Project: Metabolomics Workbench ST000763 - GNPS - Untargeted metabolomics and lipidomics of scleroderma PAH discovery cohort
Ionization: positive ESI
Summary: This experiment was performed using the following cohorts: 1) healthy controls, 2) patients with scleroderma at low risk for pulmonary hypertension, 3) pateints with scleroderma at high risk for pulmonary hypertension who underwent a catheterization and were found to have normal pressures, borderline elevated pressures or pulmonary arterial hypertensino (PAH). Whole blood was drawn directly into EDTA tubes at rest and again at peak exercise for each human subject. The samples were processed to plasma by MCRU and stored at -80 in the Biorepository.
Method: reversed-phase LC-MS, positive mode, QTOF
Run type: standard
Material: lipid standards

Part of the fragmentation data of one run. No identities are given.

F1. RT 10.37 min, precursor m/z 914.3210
MZ	RelativeIntensity
608.8570	4
609.8664	40
610.8734	42
611.8795	32
612.8848	19
613.8916	9
614.8940	1
914.3263	100

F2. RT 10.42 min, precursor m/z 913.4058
MZ	RelativeIntensity
607.8542	10
608.8599	91
609.8666	100
610.8720	91
611.8787	64
612.8851	39
613.8903	18
614.8946	2

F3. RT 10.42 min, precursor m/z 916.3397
MZ	RelativeIntensity
610.8729	12
611.8774	73
612.8847	70
613.8908	37
614.8936	6
916.3369	100

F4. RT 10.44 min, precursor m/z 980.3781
MZ	RelativeIntensity
88.1112	14
281.0504	4
291.2323	5
355.0677	5
429.0967	5
503.0980	2
503.1273	3
920.2776	12
921.2905	13
922.3008	100
922.3841	2
927.7813	4
944.7937	4
963.7122	23
963.7488	11
980.3799	92

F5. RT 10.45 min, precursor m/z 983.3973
MZ	RelativeIntensity
88.1139	16
89.1150	1
429.0864	1
923.2679	2
923.3102	9
923.3489	1
924.2747	3
924.3110	3
925.2970	1
925.3280	3
966.2676	1
983.3996	100

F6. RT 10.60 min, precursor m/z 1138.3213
MZ	RelativeIntensity
221.0830	2
223.0666	2
266.9959	4
281.0503	7
282.0469	2
297.0812	2
341.0192	8
342.0174	3
355.0683	27
356.0689	7
357.0687	3
371.1011	22
372.1006	8
373.0983	3
429.0866	14
430.0901	6
431.0840	2
445.1173	15
446.1211	5
447.1166	3
503.0929	2
503.1112	3
505.1136	1
519.1467	3
520.1367	2
577.1411	1
1078.6702	2
1138.3162	100

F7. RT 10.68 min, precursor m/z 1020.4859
MZ	RelativeIntensity
88.1133	9
355.0630	4
357.0661	1
371.0857	1
371.1074	1
919.3079	3
925.7731	3
938.3337	6
959.9203	1
960.2681	3
960.4479	11
960.5305	1
960.7798	3
963.3540	1
972.8859	1
980.5411	3
984.4608	3
1002.2946	1
1020.4800	100

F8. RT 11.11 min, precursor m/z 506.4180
MZ	RelativeIntensity
74.0956	3
88.1125	8
116.1443	100
506.4213	19

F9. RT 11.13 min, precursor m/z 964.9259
MZ	RelativeIntensity
88.1137	19
291.2289	2
292.2351	3
579.5398	7
607.5804	2
656.5097	3
887.6622	2
929.7444	8
929.8025	1
947.7554	6
964.9193	100

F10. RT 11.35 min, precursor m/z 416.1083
MZ	RelativeIntensity
88.1129	100
107.9655	5
330.9680	25
355.8716	10
380.9197	6
416.1088	63

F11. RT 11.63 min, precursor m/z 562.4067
MZ	RelativeIntensity
88.1134	29
102.1296	2
562.4035	100

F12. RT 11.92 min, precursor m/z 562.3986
MZ	RelativeIntensity
88.1133	21
102.1336	2
413.2667	2
504.2066	1
562.3963	100

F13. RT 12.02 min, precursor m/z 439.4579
MZ	RelativeIntensity
84.0850	5
88.1131	100
89.1156	8
102.1294	21
207.1199	7
237.1221	4
269.1391	5
337.1810	8
338.2049	20
338.2356	7
352.1823	16
352.2117	5
352.2257	21
352.3572	23
356.2071	7
356.2471	10
356.2672	8
357.1588	7
378.9442	4
379.1837	6
381.2129	7
404.3002	4
404.3387	8
421.2326	6
421.3094	4
422.3109	6
422.3515	10
439.4604	88

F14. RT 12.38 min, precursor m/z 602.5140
MZ	RelativeIntensity
88.1128	43
89.0572	1
102.1309	1
177.1107	1
212.1126	2
212.1331	2
284.9754	2
384.3155	3
385.3147	4
416.2608	1
417.2600	4
509.2306	1
519.2721	1
525.1963	1
525.2179	2
537.2617	2
542.2656	1
542.9274	2
555.2512	1
567.2809	1
585.3332	1
585.3571	1
585.4083	1
602.5174	100

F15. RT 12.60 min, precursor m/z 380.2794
MZ	RelativeIntensity
88.1145	17
102.1285	100
143.1552	2
201.0464	7
225.9263	3
251.0486	7
259.9377	7
259.9514	7
279.0928	73
297.1967	5
363.2211	5
363.3079	3

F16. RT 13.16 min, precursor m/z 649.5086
MZ	RelativeIntensity
88.1129	18
562.4018	100

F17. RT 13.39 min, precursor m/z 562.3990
MZ	RelativeIntensity
88.1134	26
102.1230	1
102.1313	4
149.0224	1
250.1456	2
293.0000	1
315.1457	1
359.1699	4
413.2605	6
413.3009	3
414.2708	1
419.2368	2
442.2071	2
473.2170	1
476.9209	1
479.2570	2
482.4061	4
502.1130	2
502.1353	2
502.1702	2
504.1964	1
518.0076	1
518.0237	1
518.1249	2
527.2794	2
527.9086	4
545.3361	3
562.4014	100

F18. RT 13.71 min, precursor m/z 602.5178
MZ	RelativeIntensity
88.1135	49
212.1192	2
256.9429	1
284.9693	2
372.2202	1
384.3118	1
416.2484	2
417.2647	3
525.2142	4
537.2491	3
542.2919	2
542.8015	2
543.2719	1
567.3802	1
585.3264	1
585.4655	2
602.5140	100

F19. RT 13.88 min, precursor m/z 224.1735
MZ	RelativeIntensity
63.9299	4
78.9531	10
80.9497	6
84.0817	6
98.0739	7
103.9576	10
104.9924	11
107.9670	9
119.9777	18
122.0727	6
122.9418	33
122.9807	4
123.0564	11
123.9645	20
140.0802	7
141.1047	6
149.0230	8
150.0246	15
151.9690	5
163.9688	100
164.1179	10
164.9899	12
165.0075	9
165.1088	4
178.0616	6
182.1282	20
182.9750	33
224.1765	93

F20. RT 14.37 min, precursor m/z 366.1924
MZ	RelativeIntensity
88.1132	40
201.0465	15
223.1066	3
263.0176	5
279.0928	100
296.9109	3
331.9485	6

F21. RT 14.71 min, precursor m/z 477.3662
MZ	RelativeIntensity
59.0630	29
88.1149	53
345.0833	23
389.0813	8
390.2543	8
394.2309	100
417.0002	43
460.2711	14
460.2842	72
477.3611	92

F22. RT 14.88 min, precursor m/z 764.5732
MZ	RelativeIntensity
88.1128	2
102.1287	11
413.2604	1
579.5334	32
764.5701	100

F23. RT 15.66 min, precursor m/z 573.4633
MZ	RelativeIntensity
59.0634	26
182.1652	2
437.2120	2
573.4633	100

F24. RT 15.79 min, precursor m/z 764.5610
MZ	RelativeIntensity
88.1137	2
102.1290	10
413.2616	1
579.5348	33
728.4912	1
764.5714	100

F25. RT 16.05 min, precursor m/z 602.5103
MZ	RelativeIntensity
88.1137	51
525.2240	2
537.2496	2
602.5165	100

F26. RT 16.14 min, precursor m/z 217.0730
MZ	RelativeIntensity
54.9900	9
98.9758	100
115.9626	6
133.9741	4
135.0040	2
156.9336	3
157.0167	24
157.9701	4
158.0115	54
158.9953	4
175.9843	15

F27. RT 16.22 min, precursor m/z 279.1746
MZ	RelativeIntensity
54.9885	3
88.1133	5
98.9762	100
149.0232	38
158.0127	4
158.9965	47
159.0327	61
201.0463	21
205.0851	3
219.0194	3
219.0540	20
219.0904	15

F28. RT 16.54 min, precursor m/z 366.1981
MZ	RelativeIntensity
88.1133	44
201.0457	13
223.1061	3
261.9967	2
279.0927	100
331.2483	3
331.9520	2
366.1990	23

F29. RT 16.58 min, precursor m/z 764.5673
MZ	RelativeIntensity
88.1133	2
102.1285	10
413.2655	1
579.5331	35
764.5711	100

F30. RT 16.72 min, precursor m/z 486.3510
MZ	RelativeIntensity
59.0623	4
88.1132	44
102.1295	2
269.1098	10
354.0889	3
442.0721	2
486.3528	100

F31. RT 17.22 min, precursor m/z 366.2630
MZ	RelativeIntensity
88.1132	59
102.1292	2
201.0448	11
223.1092	3
263.0188	3
279.0934	100
331.2489	3
349.2440	2
366.2631	18

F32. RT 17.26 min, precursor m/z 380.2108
MZ	RelativeIntensity
84.0774	3
88.1145	14
98.9739	3
102.1283	100
201.0454	13
214.9622	7
215.9567	2
225.9233	2
237.1341	3
256.9673	8
259.9384	38
259.9598	2
260.9522	2
260.9657	3
275.9650	3
279.0943	84
285.9465	17
297.1879	7
301.8758	7
319.8731	2
319.8864	6
319.9970	25
338.9637	10
363.2998	4
380.2117	90

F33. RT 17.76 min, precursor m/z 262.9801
MZ	RelativeIntensity
82.9981	3
101.0087	5
101.9500	3
104.9928	41
132.1400	2
143.0199	3
143.0541	10
162.0085	3
180.9776	7
203.0378	1
203.0778	6
203.1122	14
262.9819	100

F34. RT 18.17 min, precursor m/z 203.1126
MZ	RelativeIntensity
82.9988	92
101.0105	85
101.9469	5
101.9569	5
111.0054	4
125.0214	8
143.0229	17
143.0554	100
161.9646	16
161.9739	6
203.1106	51

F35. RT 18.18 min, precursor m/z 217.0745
MZ	RelativeIntensity
54.9862	6
54.9928	2
71.9573	4
88.1119	2
97.9925	2
98.9744	100
157.0169	61
158.0080	7
158.0195	5
159.0325	3
217.0759	9

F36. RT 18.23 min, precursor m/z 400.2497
MZ	RelativeIntensity
74.0986	7
88.1136	100
175.9582	4
180.9766	7
181.9812	4
188.9681	7
214.9462	5
219.9864	8
256.9574	8
256.9738	6
257.9706	26
271.1512	17
277.8883	7
277.9012	2
278.9563	9
278.9952	7
279.9388	7
296.0756	9
296.9542	7
312.9364	7
337.9701	15
338.9718	13
339.9735	70
339.9972	18
341.0909	10
383.2845	26
400.2526	65

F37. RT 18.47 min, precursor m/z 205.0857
MZ	RelativeIntensity
78.9872	5
83.9999	15
84.9958	96
85.0035	15
88.1146	21
98.9748	11
102.9719	17
103.0072	100
104.9977	22
112.9279	6
115.0571	6
118.0849	74
118.9396	54
127.9532	43
128.9506	12
145.0123	66
145.0536	69
145.0605	36
146.9420	13
163.9666	28
169.9605	29
170.9641	89
175.1270	7
186.8486	22
186.9895	60
202.9665	16
